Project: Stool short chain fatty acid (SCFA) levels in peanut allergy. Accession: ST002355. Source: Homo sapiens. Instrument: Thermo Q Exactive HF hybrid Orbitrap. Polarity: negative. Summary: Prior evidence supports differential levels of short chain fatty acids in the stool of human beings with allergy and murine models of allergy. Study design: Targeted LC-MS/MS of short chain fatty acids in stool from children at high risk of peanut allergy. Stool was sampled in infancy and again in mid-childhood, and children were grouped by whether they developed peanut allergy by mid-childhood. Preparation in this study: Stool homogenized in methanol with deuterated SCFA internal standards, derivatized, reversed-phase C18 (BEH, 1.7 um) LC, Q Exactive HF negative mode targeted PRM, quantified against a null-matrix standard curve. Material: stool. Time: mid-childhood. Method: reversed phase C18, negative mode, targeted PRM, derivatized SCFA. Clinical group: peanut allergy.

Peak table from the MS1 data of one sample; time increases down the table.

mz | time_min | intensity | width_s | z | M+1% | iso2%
316.875 | 5.62 | 4.4e3 | 5 | - | - | -
215.926 | 5.62 | 3.8e3 | 3 | - | - | -
287.913 | 5.62 | 3.7e3 | 2 | - | - | -
216.909 | 5.62 | 3.7e3 | 6 | - | - | -
438.874 | 5.63 | 4.6e3 | 4 | - | - | -
198.113 | 5.63 | 4.3e3 | 4 | - | - | -
194.937 | 5.63 | 4.0e3 | 4 | - | - | -
276.922 | 5.63 | 6.0e3 | 7 | - | - | -
334.881 | 5.63 | 4.4e3 | 3 | - | - | -
433.837 | 5.63 | 4.3e3 | 7 | - | - | -
211.908 | 5.63 | 4.2e3 | 5 | - | - | -
290.904 | 5.63 | 4.1e3 | 2 | - | - | -
365.114 | 5.64 | 6.9e3 | 2 | - | - | -
427.036 | 5.64 | 4.5e3 | 1 | - | - | -
240.903 | 5.64 | 3.8e3 | 2 | - | - | -
443.130 | 5.64 | 1.3e4 | 3 | - | - | -
288.953 | 5.64 | 4.8e3 | 12 | - | - | -
392.133 | 5.64 | 4.6e3 | 1 | - | - | -
191.107 | 5.64 | 3.8e3 | 6 | - | - | -
319.888 | 5.64 | 3.8e3 | 3 | - | - | -
332.932 | 5.65 | 6.0e3 | 32 | - | - | -
395.962 | 5.65 | 4.7e3 | 11 | - | - | -
235.993 | 5.65 | 4.7e3 | 4 | - | - | -
189.921 | 5.65 | 6.3e3 | 31 | - | - | -
258.039 | 5.65 | 5.6e3 | 9 | - | - | -
328.895 | 5.65 | 4.3e3 | 20 | - | - | -
248.890 | 5.65 | 3.9e3 | 4 | - | - | -
296.891 | 5.66 | 6.9e3 | 27 | - | - | -
168.923 | 5.66 | 5.4e3 | 15 | - | - | -
290.899 | 5.66 | 4.9e3 | 15 | - | - | -
336.891 | 5.66 | 4.6e3 | 4 | - | - | -
253.176 | 5.66 | 3.9e3 | 2 | - | - | -
362.111 | 5.66 | 6.2e3 | 2 | - | - | -
163.039 | 5.66 | 4.3e3 | 5 | - | - | -
189.030 | 5.66 | 4.0e3 | 5 | - | - | -
244.948 | 5.67 | 5.3e3 | 10 | - | - | -
244.888 | 5.67 | 4.7e3 | 8 | - | - | -
363.876 | 5.67 | 4.0e3 | 2 | - | - | -
157.086 | 5.67 | 5.1e3 | 11 | - | - | -
329.937 | 5.68 | 4.6e3 | 3 | - | - | -
243.956 | 5.68 | 3.7e3 | 3 | - | - | -
244.154 | 5.68 | 4.4e3 | 3 | - | - | -
154.946 | 5.68 | 4.0e3 | 6 | - | - | -
215.926 | 5.68 | 3.9e3 | 2 | - | - | -
204.966 | 5.68 | 3.7e3 | 3 | - | - | -
231.871 | 5.69 | 4.6e3 | 3 | - | - | -
323.910 | 5.69 | 4.6e3 | 11 | - | - | -
171.066 | 5.69 | 2.3e4 | 9 | - | - | -
389.892 | 5.69 | 4.7e3 | 1 | - | - | -
327.860 | 5.69 | 3.8e3 | 4 | - | - | -
387.115 | 5.69 | 3.8e3 | 3 | - | - | -
280.920 | 5.69 | 5.7e3 | 40 | - | - | -
221.800 | 5.69 | 4.7e3 | 2 | - | - | -
286.970 | 5.70 | 5.2e3 | 21 | - | - | -
157.872 | 5.70 | 1.5e4 | 7 | - | - | -
235.990 | 5.70 | 1.2e4 | 19 | - | - | -
181.917 | 5.70 | 6.3e3 | 29 | - | - | -
192.890 | 5.70 | 5.4e3 | 4 | - | - | -
287.913 | 5.70 | 5.1e3 | 3 | - | - | -
384.119 | 5.71 | 6.4e3 | 3 | - | - | -
319.984 | 5.71 | 6.2e3 | 1 | - | - | -
207.984 | 5.71 | 5.9e3 | 4 | - | - | -
154.898 | 5.71 | 5.8e3 | 32 | - | - | -
246.936 | 5.71 | 1.0e4 | 6 | - | - | -
215.092 | 5.72 | 8.4e3 | 3 | - | - | -
179.034 | 5.72 | 4.8e3 | 25 | - | - | -
256.921 | 5.72 | 5.5e3 | 2 | - | - | -
377.858 | 5.72 | 5.4e3 | 31 | - | - | -
332.922 | 5.73 | 2.0e4 | 9 | - | - | -
398.887 | 5.73 | 9.4e3 | 2 | - | - | -
271.065 | 5.73 | 8.9e3 | 1 | - | - | -
333.967 | 5.73 | 8.8e3 | 5 | - | - | -
320.887 | 5.73 | 8.2e3 | 3 | - | - | -
159.981 | 5.73 | 7.9e3 | 62 | - | - | -
161.893 | 5.73 | 6.9e3 | 2 | - | - | -
291.875 | 5.73 | 5.6e3 | 2 | - | - | -
310.970 | 5.73 | 2.0e4 | 5 | - | - | -
317.952 | 5.73 | 1.1e4 | 8 | - | - | -
322.914 | 5.73 | 9.8e3 | 15 | - | - | -
401.926 | 5.73 | 6.8e3 | 41 | - | - | -
180.812 | 5.73 | 5.0e3 | 7 | - | - | -
297.962 | 5.74 | 2.3e4 | 9 | - | - | -
334.912 | 5.74 | 1.8e4 | 4 | - | - | -
201.932 | 5.74 | 1.4e4 | 3 | - | - | -
322.905 | 5.74 | 1.4e4 | 7 | - | - | -
323.938 | 5.74 | 1.2e4 | 4 | - | - | -
174.914 | 5.74 | 1.1e4 | 7 | - | - | -
176.922 | 5.74 | 9.3e3 | 8 | - | - | -
181.015 | 5.74 | 7.3e3 | 4 | - | - | -
371.983 | 5.74 | 2.0e4 | 5 | - | - | -
181.080 | 5.74 | 1.4e4 | 3 | - | - | -
399.958 | 5.74 | 1.3e4 | 8 | - | - | -
228.963 | 5.74 | 1.1e4 | 36 | - | - | -
227.038 | 5.74 | 1.1e4 | 9 | - | - | -
373.981 | 5.74 | 8.4e3 | 3 | - | - | -
248.900 | 5.75 | 1.8e4 | 6 | - | - | -
407.991 | 5.75 | 1.8e4 | 3 | - | - | -
305.994 | 5.75 | 1.6e4 | 6 | - | - | -
448.071 | 5.75 | 1.4e4 | 2 | - | - | -
396.163 | 5.75 | 2.3e4 | 3 | - | - | -
288.901 | 5.75 | 1.4e4 | 13 | - | - | -
393.145 | 5.75 | 1.3e4 | 4 | - | - | -
331.970 | 5.75 | 2.4e4 | 6 | - | - | -
254.917 | 5.75 | 2.3e4 | 137 | - | - | -
428.118 | 5.75 | 1.8e4 | 4 | - | - | -
234.050 | 5.75 | 1.8e4 | 6 | - | - | -
340.003 | 5.75 | 1.4e4 | 4 | - | - | -
343.007 | 5.75 | 8.2e3 | 3 | - | - | -
294.970 | 5.76 | 1.7e4 | 6 | - | - | -
226.997 | 5.76 | 1.7e4 | 101 | - | - | -
232.046 | 5.76 | 1.6e4 | 5 | - | - | -
295.982 | 5.76 | 1.5e4 | 3 | - | - | -
411.063 | 5.76 | 1.2e4 | 7 | - | - | -
400.910 | 5.76 | 1.2e4 | 9 | - | - | -
220.966 | 5.76 | 1.1e4 | 4 | - | - | -
297.001 | 5.76 | 1.1e4 | 6 | - | - | -
338.005 | 5.76 | 1.1e4 | 2 | - | - | -
236.759 | 5.76 | 1.0e4 | 4 | - | - | -
477.974 | 5.76 | 2.0e4 | 5 | - | - | -
315.012 | 5.76 | 1.8e4 | 5 | - | - | -
450.072 | 5.76 | 1.6e4 | 4 | - | - | -
277.095 | 5.76 | 1.4e4 | 1 | - | - | -
175.968 | 5.76 | 9.4e3 | 7 | - | - | -
372.902 | 5.76 | 9.3e3 | 70 | - | - | -
366.989 | 5.76 | 8.8e3 | 6 | - | - | -
329.155 | 5.77 | 1.9e4 | 5 | - | - | -
300.997 | 5.77 | 1.6e4 | 5 | - | - | -
179.065 | 5.77 | 1.2e4 | 5 | - | - | -
307.002 | 5.77 | 1.1e4 | 5 | - | - | -
218.982 | 5.77 | 1.1e4 | 5 | - | - | -
288.973 | 5.77 | 9.8e3 | 3 | - | - | -
309.048 | 5.77 | 9.5e3 | 7 | - | - | -
181.016 | 5.77 | 8.7e3 | 6 | - | - | -
180.930 | 5.77 | 7.2e3 | 4 | - | - | -
151.050 | 5.77 | 2.0e4 | 5 | - | - | -
153.063 | 5.77 | 2.0e4 | 5 | - | - | -
343.002 | 5.77 | 1.7e4 | 5 | - | - | -
170.985 | 5.77 | 1.4e4 | 23 | - | - | -
273.092 | 5.77 | 1.3e4 | 6 | - | - | -
322.887 | 5.77 | 8.7e3 | 7 | - | - | -
324.120 | 5.77 | 7.7e3 | 4 | - | - | -
272.899 | 5.78 | 2.3e4 | 4 | - | - | -
292.034 | 5.78 | 1.9e4 | 5 | - | - | -
292.025 | 5.78 | 1.5e4 | 5 | - | - | -
187.888 | 5.78 | 1.3e4 | 3 | - | - | -
227.038 | 5.78 | 1.2e4 | 6 | - | - | -
246.936 | 5.78 | 1.0e4 | 4 | - | - | -
300.977 | 5.78 | 8.6e3 | 6 | - | - | -
196.343 | 5.78 | 2.4e4 | 5 | - | - | -
197.811 | 5.78 | 2.3e4 | 4 | - | - | -
225.007 | 5.78 | 1.5e4 | 3 | - | - | -
331.092 | 5.78 | 1.2e4 | 3 | - | - | -
266.079 | 5.78 | 9.9e3 | 2 | - | - | -
194.775 | 5.78 | 8.3e3 | 2 | - | - | -
159.981 | 5.78 | 7.9e3 | 19 | - | - | -
401.886 | 5.78 | 7.1e3 | 5 | - | - | -
383.006 | 5.79 | 2.0e4 | 2 | - | - | -
382.066 | 5.79 | 1.7e4 | 3 | - | - | -
419.962 | 5.79 | 1.6e4 | 3 | - | - | -
161.035 | 5.79 | 1.4e4 | 3 | - | - | -
496.999 | 5.79 | 7.7e3 | 2 | - | - | -
294.915 | 5.79 | 7.3e3 | 47 | - | - | -
417.965 | 5.79 | 1.6e4 | 3 | - | - | -
402.025 | 5.79 | 1.2e4 | 3 | - | - | -
460.053 | 5.79 | 1.0e4 | 3 | - | - | -
382.057 | 5.80 | 1.3e4 | 3 | - | - | -
309.857 | 5.80 | 1.1e4 | 32 | - | - | -
388.054 | 5.80 | 2.1e4 | 4 | - | - | -
222.088 | 5.80 | 1.2e4 | 66 | - | - | -
348.088 | 5.80 | 9.2e3 | 3 | - | - | -
162.982 | 5.80 | 6.3e3 | 8 | - | - | -
174.996 | 5.81 | 9.1e3 | 13 | - | - | -
388.892 | 5.81 | 8.7e3 | 5 | - | - | -
320.891 | 5.81 | 8.6e3 | 15 | - | - | -
490.234 | 5.81 | 7.9e3 | 2 | - | - | -
181.080 | 5.81 | 6.9e3 | 2 | - | - | -
273.924 | 5.81 | 6.6e3 | 49 | - | - | -
310.055 | 5.81 | 6.6e3 | 2 | - | - | -
342.948 | 5.81 | 6.2e3 | 4 | - | - | -
200.165 | 5.81 | 6.1e3 | 2 | - | - | -
339.909 | 5.81 | 1.0e4 | 1 | - | - | -
153.932 | 5.81 | 8.9e3 | 44 | - | - | -
182.896 | 5.81 | 6.3e3 | 13 | - | - | -
244.960 | 5.81 | 5.3e3 | 11 | - | - | -
219.923 | 5.82 | 1.3e4 | 2 | - | - | -
250.888 | 5.82 | 9.1e3 | 15 | - | - | -
234.158 | 5.82 | 6.9e3 | 5 | - | - | -
286.970 | 5.82 | 6.6e3 | 6 | - | - | -
310.969 | 5.82 | 6.1e3 | 2 | - | - | -
180.923 | 5.82 | 5.6e3 | 3 | - | - | -
191.930 | 5.82 | 5.2e3 | 8 | - | - | -
266.067 | 5.82 | 2.3e4 | 7 | - | - | -
234.934 | 5.82 | 7.2e3 | 6 | - | - | -
229.937 | 5.83 | 7.5e3 | 4 | - | - | -
354.896 | 5.83 | 4.9e3 | 3 | - | - | -
156.987 | 5.83 | 4.2e3 | 3 | - | - | -
236.104 | 5.83 | 8.3e3 | 23 | - | - | -
172.929 | 5.83 | 6.5e3 | 2 | - | - | -
157.086 | 5.83 | 5.1e3 | 2 | - | - | -
227.092 | 5.83 | 4.8e3 | 3 | - | - | -
367.907 | 5.83 | 4.1e3 | 1 | - | - | -
309.880 | 5.84 | 1.6e4 | 50 | - | - | -
178.815 | 5.84 | 1.6e4 | 68 | - | - | -
187.888 | 5.84 | 1.1e4 | 2 | - | - | -
157.872 | 5.84 | 9.7e3 | 3 | - | - | -
337.889 | 5.84 | 6.8e3 | 48 | - | - | -
166.014 | 5.84 | 5.2e3 | 9 | - | - | -
186.887 | 5.84 | 5.1e3 | 3 | - | - | -
207.012 | 5.84 | 4.2e3 | 1 | - | - | -
235.860 | 5.84 | 9.2e3 | 2 | - | - | -
265.031 | 5.85 | 1.2e4 | 6 | - | - | -
401.171 | 5.85 | 7.6e3 | 2 | - | - | -
291.875 | 5.85 | 5.7e3 | 29 | - | - | -
154.932 | 5.85 | 5.5e3 | 62 | - | - | -
283.930 | 5.85 | 5.3e3 | 12 | - | - | -
319.086 | 5.85 | 5.0e3 | 1 | - | - | -
218.934 | 5.85 | 4.9e3 | 4 | - | - | -
350.859 | 5.85 | 8.6e3 | 17 | - | - | -
180.923 | 5.85 | 5.4e3 | 2 | - | - | -
280.920 | 5.85 | 5.1e3 | 51 | - | - | -
155.931 | 5.85 | 4.2e3 | 5 | - | - | -
184.889 | 5.85 | 7.6e3 | 6 | - | - | -
352.873 | 5.86 | 7.7e3 | 37 | - | - | -
417.926 | 5.86 | 6.8e3 | 28 | - | - | -
187.934 | 5.86 | 5.3e3 | 61 | - | - | -
229.108 | 5.86 | 4.8e3 | 5 | - | - | -
255.882 | 5.86 | 4.0e3 | 2 | - | - | -
282.074 | 5.86 | 1.6e4 | 4 | - | - | -
235.863 | 5.86 | 1.1e4 | 6 | - | - | -
191.930 | 5.86 | 5.4e3 | 22 | - | - | -
259.014 | 5.86 | 4.8e3 | 8 | - | - | -
285.927 | 5.86 | 4.1e3 | 17 | - | - | -
224.803 | 5.86 | 3.9e3 | 5 | - | - | -
298.888 | 5.86 | 3.7e3 | 3 | - | - | -
250.145 | 5.87 | 9.8e3 | 68 | - | - | -
157.872 | 5.87 | 8.7e3 | 4 | - | - | -
173.118 | 5.87 | 4.1e3 | 2 | - | - | -
307.856 | 5.88 | 9.0e3 | 12 | - | - | -
248.910 | 5.88 | 5.6e3 | 50 | - | - | -
405.877 | 5.88 | 4.1e3 | 2 | - | - | -
396.067 | 5.88 | 5.2e3 | 4 | - | - | -
180.812 | 5.88 | 4.3e3 | 3 | - | - | -
302.046 | 5.88 | 4.0e3 | 2 | - | - | -
154.946 | 5.88 | 3.9e3 | 8 | - | - | -
180.923 | 5.88 | 7.8e3 | 6 | - | - | -
387.876 | 5.88 | 6.0e3 | 63 | - | - | -
194.988 | 5.88 | 3.8e3 | 10 | - | - | -
398.887 | 5.89 | 4.1e3 | 11 | - | - | -
248.891 | 5.89 | 4.0e3 | 3 | - | - | -
287.913 | 5.89 | 4.2e3 | 11 | - | - | -
210.950 | 5.90 | 4.4e3 | 41 | - | - | -
298.942 | 5.90 | 4.2e3 | 13 | - | - | -
356.888 | 5.90 | 4.0e3 | 2 | - | - | -
164.035 | 5.90 | 4.3e3 | 1 | - | - | -
209.834 | 5.91 | 5.8e3 | 57 | - | - | -
180.930 | 5.91 | 6.5e3 | 5 | - | - | -
252.099 | 5.91 | 6.4e3 | 4 | - | - | -
215.092 | 5.91 | 5.8e3 | 22 | - | - | -
320.887 | 5.91 | 5.4e3 | 41 | - | - | -
351.095 | 5.91 | 4.3e3 | 2 | - | - | -
283.954 | 5.91 | 3.7e3 | 4 | - | - | -
192.890 | 5.92 | 4.7e3 | 14 | - | - | -
297.901 | 5.93 | 8.6e3 | 61 | - | - | -
186.888 | 5.93 | 5.0e3 | 13 | - | - | -
342.948 | 5.93 | 4.6e3 | 4 | - | - | -
341.906 | 5.93 | 4.4e3 | 9 | - | - | -
389.892 | 5.93 | 4.2e3 | 19 | - | - | -
183.027 | 5.93 | 7.4e3 | 66 | - | - | -
217.865 | 5.93 | 1.1e4 | 67 | - | - | -
427.859 | 5.93 | 7.1e3 | 31 | - | - | -
377.844 | 5.93 | 4.5e3 | 6 | - | - | -
395.962 | 5.93 | 4.1e3 | 6 | - | - | -
180.812 | 5.93 | 4.1e3 | 10 | - | - | -
207.836 | 5.94 | 1.4e4 | 62 | - | - | -
235.990 | 5.94 | 1.0e4 | 9 | - | - | -
174.996 | 5.94 | 8.2e3 | 8 | - | - | -
249.030 | 5.94 | 4.9e3 | 8 | - | - | -
171.019 | 5.94 | 4.8e3 | 7 | - | - | -
301.935 | 5.94 | 4.7e3 | 57 | - | - | -
160.915 | 5.94 | 4.3e3 | 15 | - | - | -
298.888 | 5.94 | 4.3e3 | 11 | - | - | -
201.076 | 5.94 | 4.3e3 | 10 | - | - | -
215.926 | 5.94 | 3.7e3 | 5 | - | - | -
401.132 | 5.94 | 1.6e4 | 3 | - | - | -
469.119 | 5.94 | 6.7e3 | 3 | - | - | -
267.047 | 5.94 | 4.5e3 | 7 | - | - | -
438.874 | 5.94 | 4.1e3 | 7 | - | - | -
274.961 | 5.94 | 4.1e3 | 5 | - | - | -
254.906 | 5.95 | 4.3e3 | 11 | - | - | -
193.926 | 5.95 | 3.9e3 | 6 | - | - | -
157.872 | 5.95 | 9.0e3 | 3 | - | - | -
278.922 | 5.95 | 7.1e3 | 33 | - | - | -
355.127 | 5.95 | 4.6e3 | 2 | - | - | -
159.869 | 5.95 | 4.6e3 | 10 | - | - | -
208.973 | 5.95 | 4.0e3 | 3 | - | - | -
257.909 | 5.96 | 3.8e3 | 2 | - | - | -
235.861 | 5.96 | 1.1e4 | 5 | - | - | -
210.983 | 5.96 | 6.6e3 | 43 | - | - | -
161.893 | 5.96 | 5.5e3 | 61 | - | - | -
207.878 | 5.96 | 5.4e3 | 9 | - | - | -
334.881 | 5.96 | 4.4e3 | 9 | - | - | -
189.921 | 5.96 | 4.3e3 | 6 | - | - | -
356.888 | 5.96 | 4.3e3 | 9 | - | - | -
196.944 | 5.96 | 4.1e3 | 2 | - | - | -
208.961 | 5.96 | 3.9e3 | 2 | - | - | -
205.839 | 5.97 | 1.4e4 | 61 | - | - | -
321.904 | 5.97 | 8.0e3 | 43 | - | - | -
218.934 | 5.97 | 3.8e3 | 12 | - | - | -
283.065 | 5.97 | 3.7e3 | 9 | - | - | -
304.918 | 5.97 | 6.9e3 | 12 | - | - | -
469.913 | 5.97 | 4.6e3 | 8 | - | - | -
300.920 | 5.97 | 3.8e3 | 6 | - | - | -
257.103 | 5.97 | 3.7e3 | 2 | - | - | -
293.090 | 5.98 | 7.4e3 | 3 | - | - | -
364.040 | 5.98 | 6.0e3 | 3 | - | - | -
296.053 | 5.98 | 5.1e3 | 3 | - | - | -
375.844 | 5.98 | 5.0e3 | 64 | - | - | -
225.062 | 5.98 | 4.1e3 | 5 | - | - | -
189.132 | 5.98 | 2.1e4 | 3 | - | - | -
221.104 | 5.98 | 1.0e4 | 3 | - | - | -
341.089 | 5.98 | 8.4e3 | 3 | - | - | -
187.014 | 5.98 | 4.8e3 | 56 | - | - | -
164.035 | 5.98 | 4.6e3 | 13 | - | - | -
166.926 | 5.99 | 8.4e3 | 21 | - | - | -
180.923 | 5.99 | 8.0e3 | 5 | - | - | -
255.882 | 5.99 | 3.8e3 | 8 | - | - | -
200.997 | 5.99 | 1.5e4 | 4 | - | - | -
390.902 | 5.99 | 4.4e3 | 5 | - | - | -
217.108 | 5.99 | 4.3e3 | 22 | - | - | -
284.925 | 5.99 | 4.1e3 | 23 | - | - | -
365.889 | 6.00 | 7.5e3 | 17 | - | - | -
230.900 | 6.00 | 6.1e3 | 63 | - | - | -
198.113 | 6.00 | 3.7e3 | 9 | - | - | -
186.001 | 6.00 | 5.7e3 | 63 | - | - | -
420.860 | 6.00 | 5.6e3 | 18 | - | - | -
247.138 | 6.00 | 5.1e3 | 2 | - | - | -
319.888 | 6.00 | 4.2e3 | 12 | - | - | -
402.899 | 6.00 | 4.2e3 | 22 | - | - | -
258.039 | 6.00 | 4.0e3 | 2 | - | - | -
392.847 | 6.00 | 3.9e3 | 11 | - | - | -
332.932 | 6.00 | 6.0e3 | 47 | - | - | -
369.861 | 6.00 | 5.7e3 | 47 | - | - | -
168.923 | 6.00 | 5.0e3 | 9 | - | - | -
226.900 | 6.00 | 3.9e3 | 6 | - | - | -
173.118 | 6.00 | 3.7e3 | 14 | - | - | -
316.888 | 6.01 | 4.8e3 | 24 | - | - | -
248.891 | 6.01 | 4.6e3 | 5 | - | - | -
342.948 | 6.01 | 4.4e3 | 9 | - | - | -
243.956 | 6.01 | 4.0e3 | 12 | - | - | -
293.126 | 6.01 | 4.9e3 | 3 | - | - | -
377.844 | 6.01 | 4.0e3 | 7 | - | - | -
303.932 | 6.02 | 4.0e3 | 1 | - | - | -
172.982 | 6.02 | 4.2e3 | 3 | - | - | -
360.132 | 6.03 | 6.0e3 | 3 | - | - | -
294.986 | 6.03 | 4.6e3 | 19 | - | - | -
316.875 | 6.03 | 4.4e3 | 5 | - | - | -
239.129 | 6.03 | 3.9e3 | 9 | - | - | -
377.867 | 6.03 | 5.6e3 | 41 | - | - | -
257.103 | 6.03 | 3.9e3 | 4 | - | - | -
219.931 | 6.04 | 4.9e3 | 52 | - | - | -
259.014 | 6.04 | 4.0e3 | 15 | - | - | -
264.910 | 6.04 | 4.0e3 | 14 | - | - | -
267.047 | 6.04 | 4.4e3 | 13 | - | - | -
303.938 | 6.04 | 3.7e3 | 2 | - | - | -
235.990 | 6.05 | 1.0e4 | 4 | - | - | -
327.860 | 6.05 | 4.4e3 | 6 | - | - | -
276.922 | 6.05 | 4.1e3 | 22 | - | - | -
189.921 | 6.05 | 4.0e3 | 9 | - | - | -
189.030 | 6.05 | 3.9e3 | 3 | - | - | -
493.269 | 6.05 | 7.4e3 | 2 | - | - | -
425.072 | 6.05 | 4.4e3 | 2 | - | - | -
427.234 | 6.05 | 4.1e3 | 1 | - | - | -
265.131 | 6.05 | 2.1e4 | 3 | - | - | -
347.085 | 6.05 | 1.4e4 | 5 | - | - | -
322.063 | 6.05 | 1.1e4 | 4 | - | - | -
336.168 | 6.05 | 1.0e4 | 2 | - | - | -
277.095 | 6.05 | 5.2e3 | 5 | - | - | -
201.076 | 6.06 | 3.7e3 | 2 | - | - | -
336.891 | 6.06 | 3.7e3 | 7 | - | - | -
236.068 | 6.07 | 1.2e4 | 4 | - | - | -
171.019 | 6.07 | 3.9e3 | 2 | - | - | -
189.132 | 6.07 | 1.1e4 | 3 | - | - | -
329.839 | 6.07 | 5.9e3 | 65 | - | - | -
207.051 | 6.07 | 4.7e3 | 11 | - | - | -
319.984 | 6.07 | 4.7e3 | 19 | - | - | -
337.116 | 6.07 | 4.3e3 | 2 | - | - | -
322.893 | 6.07 | 4.0e3 | 3 | - | - | -
328.895 | 6.07 | 4.0e3 | 5 | - | - | -
157.872 | 6.08 | 9.0e3 | 31 | - | - | -
235.863 | 6.08 | 8.4e3 | 4 | - | - | -
180.930 | 6.08 | 5.9e3 | 4 | - | - | -
430.929 | 6.08 | 4.8e3 | 5 | - | - | -
292.909 | 6.08 | 9.7e3 | 38 | - | - | -
191.931 | 6.08 | 5.4e3 | 20 | - | - | -
295.882 | 6.08 | 5.0e3 | 61 | - | - | -
189.889 | 6.08 | 4.8e3 | 21 | - | - | -
390.902 | 6.08 | 4.6e3 | 6 | - | - | -
248.892 | 6.08 | 4.1e3 | 2 | - | - | -
257.909 | 6.08 | 3.7e3 | 2 | - | - | -
308.982 | 6.09 | 1.2e4 | 3 | - | - | -
